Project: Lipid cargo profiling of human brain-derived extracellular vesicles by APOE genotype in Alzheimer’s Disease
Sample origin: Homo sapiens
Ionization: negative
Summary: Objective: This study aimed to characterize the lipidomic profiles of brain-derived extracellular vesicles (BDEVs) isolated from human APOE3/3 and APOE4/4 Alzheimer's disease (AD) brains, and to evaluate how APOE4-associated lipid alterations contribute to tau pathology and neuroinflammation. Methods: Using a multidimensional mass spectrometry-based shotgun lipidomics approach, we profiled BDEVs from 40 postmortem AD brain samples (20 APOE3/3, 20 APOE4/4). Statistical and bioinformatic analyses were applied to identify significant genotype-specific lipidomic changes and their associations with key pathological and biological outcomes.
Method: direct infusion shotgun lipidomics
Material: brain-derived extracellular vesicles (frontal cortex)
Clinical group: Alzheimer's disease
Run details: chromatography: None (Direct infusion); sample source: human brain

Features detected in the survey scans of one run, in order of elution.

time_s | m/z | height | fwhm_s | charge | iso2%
2 | 820.936 | 6.4e4 | 2 | - | -
2 | 776.439 | 6.2e4 | 7 | - | -
3 | 812.665 | 5.1e4 | 4 | - | -
3 | 621.949 | 6.1e4 | 5 | - | -
3 | 902.548 | 6.0e4 | 17 | - | -
3 | 787.858 | 5.6e4 | 12 | - | -
4 | 949.532 | 6.9e4 | 7 | - | -
4 | 794.953 | 6.4e4 | 4 | - | -
4 | 760.951 | 6.0e4 | 3 | - | -
4 | 754.944 | 6.0e4 | 5 | - | -
4 | 779.582 | 5.9e4 | 5 | - | -
4 | 722.515 | 5.9e4 | 9 | - | -
4 | 838.527 | 5.7e4 | 4 | - | -
4 | 801.514 | 5.2e4 | 3 | - | -
5 | 835.629 | 5.9e4 | 6 | - | -
5 | 807.505 | 5.9e4 | 8 | - | -
5 | 830.558 | 5.6e4 | 5 | - | -
5 | 622.374 | 7.2e4 | 11 | - | -
5 | 698.473 | 6.6e4 | 3 | - | -
5 | 821.859 | 6.5e4 | 10 | - | -
5 | 808.934 | 6.4e4 | 6 | - | -
5 | 776.946 | 6.1e4 | 13 | - | -
6 | 752.852 | 7.2e4 | 20 | - | -
6 | 872.568 | 6.4e4 | 6 | - | -
6 | 731.489 | 6.1e4 | 6 | - | -
6 | 556.342 | 5.4e4 | 5 | - | -
6 | 666.401 | 5.0e4 | 3 | - | -
6 | 825.582 | 7.1e4 | 13 | - | -
6 | 729.529 | 6.6e4 | 4 | - | -
7 | 898.547 | 6.9e4 | 4 | - | -
7 | 744.956 | 5.8e4 | 7 | - | -
7 | 686.606 | 5.2e4 | 5 | - | -
7 | 674.369 | 5.2e4 | 15 | - | -
7 | 884.571 | 5.1e4 | 7 | - | -
7 | 838.598 | 6.3e4 | 7 | - | -
7 | 798.554 | 6.2e4 | 21 | - | -
7 | 860.536 | 5.4e4 | 6 | - | -
7 | 754.578 | 5.1e4 | 8 | - | -
8 | 813.586 | 6.4e4 | 12 | - | -
8 | 752.502 | 6.3e4 | 6 | - | -
8 | 824.664 | 6.1e4 | 13 | - | -
8 | 922.659 | 6.1e4 | 10 | - | -
8 | 729.565 | 6.0e4 | 18 | - | -
8 | 815.530 | 4.6e4 | 3 | - | -
8 | 746.510 | 6.3e4 | 5 | - | -
8 | 788.509 | 5.0e4 | 4 | - | -
8 | 763.554 | 4.9e4 | 5 | - | -
9 | 808.514 | 7.3e4 | 5 | - | -
9 | 914.543 | 7.1e4 | 4 | - | -
9 | 603.478 | 6.5e4 | 9 | - | -
9 | 975.926 | 6.2e4 | 14 | - | -
9 | 774.547 | 5.9e4 | 5 | - | -
9 | 698.473 | 5.7e4 | 3 | - | -
9 | 916.522 | 5.5e4 | 12 | - | -
9 | 620.358 | 5.4e4 | 2 | - | -
9 | 657.580 | 7.0e4 | 25 | - | -
9 | 632.494 | 5.4e4 | 3 | - | -
9 | 819.539 | 5.3e4 | 6 | - | -
9 | 612.101 | 5.1e4 | 4 | - | -
10 | 644.962 | 7.3e4 | 7 | - | -
10 | 660.451 | 6.4e4 | 5 | - | -
10 | 581.330 | 5.9e4 | 8 | - | -
10 | 617.949 | 4.4e4 | 3 | - | -
11 | 726.483 | 7.0e4 | 11 | - | -
11 | 801.514 | 5.0e4 | 4 | - | -
11 | 609.457 | 6.2e4 | 4 | - | -
11 | 614.348 | 6.0e4 | 6 | - | -
11 | 652.481 | 5.5e4 | 6 | - | -
11 | 580.965 | 5.4e4 | 5 | - | -
11 | 881.522 | 5.3e4 | 4 | - | -
12 | 637.356 | 6.5e4 | 4 | - | -
12 | 660.956 | 5.9e4 | 4 | - | -
12 | 848.657 | 5.8e4 | 6 | - | -
12 | 793.440 | 5.4e4 | 5 | - | -
12 | 808.934 | 5.3e4 | 7 | - | -
12 | 648.390 | 4.4e4 | 5 | - | -
13 | 936.941 | 6.0e4 | 12 | - | -
13 | 779.582 | 5.8e4 | 4 | - | -
13 | 676.385 | 5.3e4 | 4 | - | -
13 | 756.557 | 6.0e4 | 5 | - | -
14 | 620.358 | 7.2e4 | 9 | - | -
14 | 752.562 | 7.0e4 | 13 | - | -
14 | 558.334 | 6.8e4 | 17 | - | -
14 | 909.642 | 6.7e4 | 4 | - | -
14 | 560.456 | 5.9e4 | 4 | - | -
14 | 638.369 | 5.9e4 | 14 | - | -
14 | 660.525 | 5.6e4 | 6 | - | -
14 | 578.348 | 5.4e4 | 4 | - | -
14 | 584.301 | 4.4e4 | 6 | - | -
14 | 652.385 | 6.4e4 | 17 | - | -
14 | 898.548 | 5.7e4 | 4 | - | -
15 | 851.566 | 6.5e4 | 17 | - | -
15 | 682.528 | 6.2e4 | 19 | - | -
15 | 763.571 | 5.8e4 | 5 | - | -
15 | 619.369 | 4.6e4 | 3 | - | -
15 | 580.273 | 6.8e4 | 19 | - | -
15 | 583.432 | 5.3e4 | 5 | - | -
16 | 564.296 | 6.2e4 | 19 | - | -
16 | 838.526 | 5.6e4 | 8 | - | -
16 | 585.514 | 4.0e4 | 4 | - | -
16 | 745.561 | 7.4e4 | 18 | - | -
16 | 556.342 | 6.5e4 | 25 | - | -
16 | 788.584 | 5.4e4 | 5 | - | -
17 | 863.641 | 5.0e4 | 9 | - | -
17 | 643.557 | 5.0e4 | 3 | - | -
17 | 636.390 | 6.6e4 | 5 | - | -
17 | 585.436 | 4.8e4 | 5 | - | -
18 | 808.669 | 4.9e4 | 5 | - | -
18 | 682.396 | 6.0e4 | 16 | - | -
18 | 854.558 | 4.2e4 | 5 | - | -
19 | 675.943 | 6.9e4 | 25 | - | -
19 | 746.511 | 6.4e4 | 10 | - | -
19 | 860.535 | 5.9e4 | 10 | - | -
19 | 579.280 | 6.8e4 | 32 | - | -
20 | 779.581 | 5.7e4 | 4 | - | -
20 | 648.354 | 5.5e4 | 15 | - | -
20 | 597.430 | 4.7e4 | 3 | - | -
20 | 861.664 | 7.4e4 | 15 | - | -
20 | 741.506 | 6.4e4 | 4 | - | -
20 | 825.582 | 5.8e4 | 7 | - | -
20 | 614.348 | 5.7e4 | 5 | - | -
20 | 690.399 | 5.6e4 | 5 | - | -
20 | 898.547 | 4.7e4 | 6 | - | -
21 | 625.946 | 7.4e4 | 7 | - | -
21 | 582.439 | 6.6e4 | 4 | - | -
21 | 809.940 | 5.7e4 | 10 | - | -
21 | 842.521 | 5.0e4 | 7 | - | -
22 | 914.506 | 6.6e4 | 7 | - | -
22 | 752.561 | 6.0e4 | 12 | - | -
22 | 868.501 | 5.8e4 | 5 | - | -
22 | 828.579 | 7.5e4 | 12 | - | -
22 | 608.358 | 6.2e4 | 14 | - | -
22 | 876.938 | 5.1e4 | 3 | - | -
23 | 692.380 | 5.7e4 | 5 | - | -
24 | 930.637 | 7.0e4 | 17 | - | -
24 | 835.629 | 6.4e4 | 19 | - | -
24 | 662.369 | 5.7e4 | 8 | - | -
24 | 678.401 | 7.2e4 | 5 | - | -
24 | 839.601 | 6.9e4 | 6 | - | -
24 | 817.506 | 5.7e4 | 9 | - | -
25 | 935.672 | 7.5e4 | 50 | - | -
25 | 620.358 | 7.3e4 | 23 | - | -
25 | 784.514 | 7.2e4 | 17 | - | -
25 | 801.514 | 7.1e4 | 7 | - | -
25 | 734.264 | 6.7e4 | 10 | - | -
25 | 902.547 | 6.0e4 | 4 | - | -
25 | 638.369 | 5.8e4 | 9 | - | -
25 | 949.568 | 5.3e4 | 8 | - | -
25 | 622.374 | 7.5e4 | 10 | - | -
25 | 631.546 | 7.0e4 | 3 | - | -
25 | 652.385 | 5.7e4 | 14 | - | -
25 | 799.534 | 5.6e4 | 3 | - | -
25 | 975.925 | 5.3e4 | 6 | - | -
25 | 637.357 | 4.7e4 | 5 | - | -
26 | 575.483 | 7.5e4 | 34 | - | -
26 | 844.949 | 4.6e4 | 6 | - | -
26 | 914.542 | 6.1e4 | 15 | - | -
26 | 911.568 | 5.2e4 | 6 | - | -
27 | 918.545 | 5.6e4 | 8 | - | -
27 | 606.380 | 5.8e4 | 6 | - | -
27 | 728.498 | 5.4e4 | 3 | - | -
27 | 582.439 | 5.0e4 | 6 | - | -
28 | 679.440 | 6.6e4 | 20 | - | -
28 | 622.337 | 6.4e4 | 30 | - | -
28 | 863.641 | 6.4e4 | 9 | - | -
28 | 763.571 | 6.2e4 | 9 | - | -
28 | 591.404 | 6.2e4 | 19 | - | -
28 | 742.502 | 6.2e4 | 12 | - | -
28 | 763.555 | 6.1e4 | 3 | - | -
28 | 909.643 | 5.4e4 | 5 | - | -
28 | 752.501 | 5.3e4 | 10 | - | -
28 | 634.374 | 5.2e4 | 11 | - | -
28 | 779.581 | 5.1e4 | 4 | - | -
28 | 782.571 | 5.0e4 | 4 | - | -
28 | 968.947 | 4.9e4 | 7 | - | -
29 | 722.515 | 6.9e4 | 18 | - | -
29 | 830.594 | 6.0e4 | 8 | - | -
29 | 874.584 | 5.4e4 | 8 | - | -
29 | 881.503 | 5.5e4 | 16 | - | -
29 | 815.529 | 5.1e4 | 5 | - | -
30 | 668.577 | 6.3e4 | 37 | - | -
30 | 654.561 | 6.1e4 | 3 | - | -
30 | 805.524 | 5.9e4 | 10 | - | -
30 | 729.546 | 5.2e4 | 4 | - | -
30 | 806.573 | 5.1e4 | 11 | - | -
32 | 869.612 | 5.2e4 | 3 | - | -
32 | 601.462 | 4.8e4 | 3 | - | -
33 | 776.438 | 7.5e4 | 29 | 2 | -
33 | 631.509 | 6.4e4 | 3 | - | -
33 | 664.385 | 6.2e4 | 4 | - | -
33 | 847.665 | 4.7e4 | 2 | - | -
33 | 563.337 | 4.0e4 | 4 | - | -
33 | 876.938 | 6.6e4 | 4 | - | -
33 | 936.941 | 5.8e4 | 8 | - | -
33 | 854.557 | 4.8e4 | 7 | - | -
35 | 624.956 | 6.9e4 | 6 | - | -
35 | 638.369 | 7.1e4 | 9 | - | -
35 | 700.989 | 7.1e4 | 7 | - | -
35 | 704.380 | 6.5e4 | 3 | - | -
35 | 911.568 | 6.4e4 | 22 | - | -
35 | 793.505 | 6.1e4 | 4 | - | -
35 | 654.561 | 5.8e4 | 5 | - | -
35 | 632.493 | 5.3e4 | 7 | - | -
35 | 752.501 | 5.2e4 | 4 | - | -
35 | 912.491 | 5.1e4 | 4 | - | -
36 | 558.334 | 7.0e4 | 13 | - | -
36 | 881.522 | 6.9e4 | 7 | - | -
36 | 914.587 | 6.7e4 | 6 | - | -
36 | 678.401 | 6.5e4 | 17 | - | -
36 | 860.596 | 5.8e4 | 5 | - | -
36 | 839.602 | 5.8e4 | 4 | - | -
36 | 875.614 | 5.8e4 | 8 | - | -
36 | 870.949 | 5.2e4 | 3 | - | -
36 | 819.539 | 4.8e4 | 5 | - | -
36 | 583.289 | 7.3e4 | 35 | - | -
36 | 729.546 | 7.2e4 | 9 | - | -
36 | 861.664 | 6.6e4 | 17 | - | -
36 | 624.353 | 6.2e4 | 13 | - | -
36 | 692.416 | 5.9e4 | 6 | - | -
36 | 899.532 | 5.2e4 | 8 | - | -
37 | 794.952 | 4.8e4 | 5 | - | -
38 | 603.478 | 7.1e4 | 20 | - | -
38 | 874.512 | 4.7e4 | 8 | - | -
38 | 618.342 | 4.7e4 | 6 | - | -
39 | 745.524 | 7.5e4 | 38 | - | -
39 | 872.844 | 5.9e4 | 10 | - | -
39 | 914.507 | 6.8e4 | 10 | - | -
39 | 968.947 | 5.9e4 | 6 | - | -
39 | 874.584 | 5.5e4 | 7 | - | -
39 | 580.274 | 5.1e4 | 4 | - | -
39 | 710.975 | 5.0e4 | 6 | - | -
39 | 604.363 | 4.8e4 | 4 | - | -
39 | 912.566 | 4.6e4 | 5 | - | -
40 | 783.539 | 7.2e4 | 10 | - | -
40 | 692.380 | 7.1e4 | 10 | - | -
40 | 657.580 | 6.6e4 | 16 | - | -
40 | 594.380 | 5.0e4 | 7 | - | -
40 | 742.501 | 4.6e4 | 3 | - | -
40 | 625.946 | 7.4e4 | 7 | - | -
40 | 631.546 | 7.1e4 | 18 | - | -
40 | 870.625 | 7.1e4 | 48 | - | -
40 | 949.568 | 6.8e4 | 12 | - | -
40 | 788.584 | 6.7e4 | 3 | - | -
40 | 886.511 | 6.5e4 | 8 | - | -
40 | 793.538 | 6.3e4 | 5 | - | -
40 | 726.482 | 6.1e4 | 7 | - | -
40 | 581.330 | 5.8e4 | 12 | - | -
40 | 814.598 | 5.8e4 | 9 | - | -
40 | 806.573 | 5.8e4 | 13 | - | -
40 | 752.561 | 5.2e4 | 10 | - | -
40 | 638.332 | 5.0e4 | 6 | - | -
40 | 660.555 | 4.9e4 | 7 | - | -
40 | 624.353 | 4.8e4 | 7 | - | -
40 | 816.505 | 4.4e4 | 3 | - | -
41 | 653.494 | 6.2e4 | 12 | - | -
41 | 580.965 | 6.0e4 | 8 | - | -
41 | 793.506 | 5.7e4 | 7 | - | -
41 | 669.298 | 5.6e4 | 4 | - | -
41 | 763.571 | 5.5e4 | 8 | - | -
41 | 930.637 | 5.2e4 | 8 | - | -
42 | 596.322 | 4.7e4 | 6 | - | -
43 | 773.520 | 5.1e4 | 5 | - | -
44 | 759.943 | 6.8e4 | 12 | - | -
44 | 664.385 | 6.4e4 | 6 | - | -
44 | 652.385 | 6.3e4 | 11 | - | -
44 | 838.526 | 6.2e4 | 8 | - | -
44 | 896.495 | 6.1e4 | 10 | - | -
44 | 918.544 | 5.8e4 | 4 | - | -
44 | 906.662 | 5.4e4 | 6 | - | -
44 | 666.365 | 5.1e4 | 4 | - | -
44 | 881.522 | 7.4e4 | 5 | - | -
44 | 799.534 | 7.1e4 | 38 | - | -
44 | 847.665 | 6.0e4 | 5 | - | -
44 | 850.640 | 5.2e4 | 4 | - | -
44 | 558.333 | 5.2e4 | 4 | - | -
45 | 584.301 | 6.5e4 | 23 | - | -
45 | 843.522 | 5.3e4 | 25 | - | -
45 | 578.347 | 5.2e4 | 4 | - | -
45 | 839.600 | 5.2e4 | 6 | - | -
45 | 606.343 | 4.3e4 | 4 | - | -
45 | 573.332 | 3.6e4 | 3 | - | -
46 | 866.523 | 7.4e4 | 5 | - | -
46 | 723.481 | 7.4e4 | 12 | - | -
46 | 638.369 | 6.5e4 | 3 | - | -
46 | 899.513 | 5.4e4 | 4 | - | -
46 | 662.369 | 6.6e4 | 15 | - | -
46 | 614.348 | 6.5e4 | 23 | - | -
46 | 875.614 | 6.3e4 | 12 | - | -
46 | 733.493 | 5.5e4 | 5 | - | -
46 | 658.241 | 5.5e4 | 4 | - | -
46 | 716.416 | 5.0e4 | 4 | - | -
46 | 807.554 | 4.9e4 | 3 | - | -
47 | 700.604 | 5.3e4 | 6 | - | -
50 | 865.506 | 7.5e4 | 13 | - | -
50 | 840.540 | 7.5e4 | 14 | - | -
50 | 930.538 | 7.4e4 | 22 | - | -
50 | 877.676 | 7.3e4 | 9 | - | -
50 | 807.554 | 7.0e4 | 4 | - | -
50 | 624.353 | 6.0e4 | 13 | - | -
50 | 914.542 | 5.8e4 | 8 | - | -
50 | 581.330 | 5.8e4 | 13 | - | -
50 | 949.569 | 5.4e4 | 4 | - | -
50 | 671.468 | 5.4e4 | 6 | - | -
50 | 861.663 | 7.5e4 | 6 | - | -
50 | 581.435 | 7.1e4 | 5 | - | -
50 | 842.936 | 7.0e4 | 8 | - | -
50 | 736.508 | 6.8e4 | 7 | - | -
50 | 852.506 | 5.9e4 | 14 | - | -
50 | 744.484 | 5.6e4 | 5 | - | -
50 | 726.482 | 5.5e4 | 2 | - | -
50 | 745.561 | 5.3e4 | 7 | - | -
50 | 602.531 | 5.3e4 | 7 | - | -
50 | 701.998 | 5.2e4 | 5 | - | -
50 | 584.953 | 5.1e4 | 5 | - | -
50 | 722.516 | 4.9e4 | 3 | - | -
50 | 675.273 | 4.8e4 | 3 | - | -
50 | 581.373 | 4.3e4 | 4 | - | -
51 | 819.540 | 6.8e4 | 7 | - | -
51 | 718.396 | 4.9e4 | 7 | - | -
51 | 653.494 | 7.3e4 | 6 | - | -
51 | 936.941 | 6.6e4 | 6 | - | -
51 | 669.298 | 6.0e4 | 7 | - | -
51 | 894.946 | 5.8e4 | 8 | - | -
51 | 637.357 | 5.5e4 | 8 | - | -
51 | 632.358 | 5.5e4 | 5 | - | -
51 | 793.505 | 5.3e4 | 5 | - | -
51 | 829.582 | 5.3e4 | 5 | - | -
51 | 726.948 | 5.2e4 | 9 | - | -
51 | 943.807 | 5.1e4 | 4 | - | -
52 | 556.342 | 7.5e4 | 4 | - | -
52 | 676.950 | 7.0e4 | 9 | - | -
52 | 874.511 | 5.6e4 | 4 | - | -
52 | 832.516 | 5.4e4 | 4 | - | -
52 | 631.509 | 5.3e4 | 6 | - | -
52 | 872.640 | 4.4e4 | 5 | - | -
52 | 686.605 | 4.3e4 | 3 | - | -
53 | 603.478 | 7.1e4 | 13 | - | -
53 | 716.416 | 6.1e4 | 8 | - | -
53 | 638.369 | 5.6e4 | 5 | - | -
53 | 816.505 | 5.5e4 | 5 | - | -
53 | 682.359 | 5.0e4 | 6 | - | -
53 | 828.506 | 4.5e4 | 5 | - | -
53 | 720.861 | 4.4e4 | 7 | - | -
53 | 852.541 | 3.9e4 | 5 | - | -
54 | 867.524 | 7.0e4 | 11 | - | -
54 | 698.975 | 5.3e4 | 3 | - | -
54 | 624.317 | 4.9e4 | 5 | - | -
54 | 618.343 | 4.8e4 | 5 | - | -
54 | 579.280 | 4.6e4 | 4 | - | -
54 | 918.837 | 4.3e4 | 2 | - | -
54 | 594.964 | 3.8e4 | 4 | - | -
56 | 652.348 | 4.4e4 | 5 | - | -
56 | 874.584 | 4.3e4 | 6 | - | -
56 | 742.501 | 4.1e4 | 4 | - | -
58 | 725.940 | 6.8e4 | 13 | - | -
59 | 632.358 | 4.6e4 | 13 | - | -
59 | 968.947 | 4.5e4 | 4 | - | -
59 | 841.507 | 4.0e4 | 6 | - | -
59 | 606.379 | 3.9e4 | 3 | - | -
59 | 826.942 | 7.3e4 | 7 | - | -
59 | 788.509 | 6.7e4 | 6 | - | -
59 | 726.482 | 6.7e4 | 9 | - | -
59 | 669.298 | 6.2e4 | 6 | - | -
59 | 949.568 | 6.0e4 | 9 | - | -
59 | 814.598 | 6.0e4 | 9 | - | -
59 | 776.524 | 5.6e4 | 3 | - | -
59 | 744.484 | 5.5e4 | 6 | - | -
59 | 620.358 | 5.1e4 | 7 | - | -
59 | 601.499 | 5.1e4 | 9 | - | -
59 | 758.507 | 5.0e4 | 5 | - | -
59 | 677.493 | 5.0e4 | 4 | - | -
59 | 914.586 | 4.9e4 | 8 | - | -
59 | 783.540 | 4.8e4 | 10 | - | -
59 | 850.639 | 4.2e4 | 6 | - | -
60 | 881.503 | 5.9e4 | 9 | - | -
60 | 877.675 | 4.7e4 | 10 | - | -
61 | 912.491 | 5.5e4 | 6 | - | -
61 | 652.385 | 5.4e4 | 7 | - | -
61 | 558.334 | 4.7e4 | 3 | - | -
61 | 688.385 | 4.6e4 | 4 | - | -
61 | 719.489 | 4.3e4 | 7 | - | -
61 | 724.503 | 3.9e4 | 3 | - | -
61 | 974.834 | 5.2e4 | 10 | - | -
61 | 660.450 | 4.0e4 | 6 | - | -
61 | 716.417 | 4.0e4 | 5 | - | -
61 | 682.510 | 3.5e4 | 5 | - | -
62 | 698.974 | 5.0e4 | 5 | - | -
62 | 701.496 | 4.7e4 | 4 | - | -
62 | 912.564 | 4.4e4 | 4 | - | -
62 | 829.545 | 4.4e4 | 6 | - | -
62 | 852.541 | 4.2e4 | 3 | - | -
62 | 731.490 | 7.5e4 | 9 | - | -
62 | 862.638 | 5.9e4 | 8 | - | -
62 | 849.664 | 5.8e4 | 6 | - | -
62 | 608.358 | 5.6e4 | 3 | - | -
62 | 957.755 | 5.3e4 | 4 | - | -
62 | 714.303 | 4.9e4 | 6 | - | -
62 | 666.364 | 4.6e4 | 4 | - | -
62 | 652.348 | 4.5e4 | 3 | - | -
62 | 940.832 | 4.2e4 | 8 | - | -
